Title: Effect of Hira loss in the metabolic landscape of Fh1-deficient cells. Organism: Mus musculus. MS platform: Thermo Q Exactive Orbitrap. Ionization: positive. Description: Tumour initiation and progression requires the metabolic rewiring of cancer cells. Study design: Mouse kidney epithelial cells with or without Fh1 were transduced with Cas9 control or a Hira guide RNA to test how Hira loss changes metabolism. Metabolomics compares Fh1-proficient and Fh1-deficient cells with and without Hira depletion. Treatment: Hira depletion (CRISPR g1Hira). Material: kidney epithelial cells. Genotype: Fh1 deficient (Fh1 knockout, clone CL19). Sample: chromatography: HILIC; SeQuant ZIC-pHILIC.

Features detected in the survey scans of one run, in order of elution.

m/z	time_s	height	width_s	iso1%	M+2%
339.158	405	3.5e5	14	-	-
302.138	405	2.0e5	14	-	-
90.091	406	2.3e6	18	-	-
424.185	406	1.0e6	35	-	-
521.217	406	2.1e5	9	-	-
128.070	408	1.7e6	21	-	-
215.094	408	1.4e6	53	12	-
212.109	408	1.3e6	42	-	-
656.251	408	5.3e5	27	-	-
125.107	408	4.2e5	135	-	-
218.102	408	3.4e5	7	-	-
229.118	408	3.3e5	48	-	-
298.096	408	2.9e5	16	-	-
280.121	408	2.9e5	41	-	-
186.113	408	2.0e5	5	-	-
564.290	409	3.8e5	7	-	-
182.072	409	3.1e5	10	-	-
180.159	409	2.4e5	8	-	-
410.183	409	2.0e5	8	-	-
212.075	410	4.6e5	29	-	-
446.167	410	4.5e5	23	-	-
198.112	410	3.7e5	25	-	-
289.139	410	3.3e5	20	-	-
101.060	410	2.4e5	6	-	-
406.222	410	2.3e5	14	-	-
252.048	410	2.1e5	18	-	-
506.205	411	3.1e5	16	-	-
386.146	411	2.5e5	7	-	-
248.124	411	2.2e5	8	-	-
240.123	411	2.0e5	13	-	-
393.168	412	2.2e6	22	-	-
212.117	412	4.9e5	28	-	-
400.144	412	2.9e5	14	-	-
212.070	412	2.9e5	36	-	-
172.133	412	2.2e5	7	-	-
256.165	412	2.2e5	21	-	-
102.068	412	2.1e5	5	-	-
292.035	413	3.1e5	12	-	-
204.087	413	2.8e5	17	-	-
210.079	413	2.0e5	16	-	-
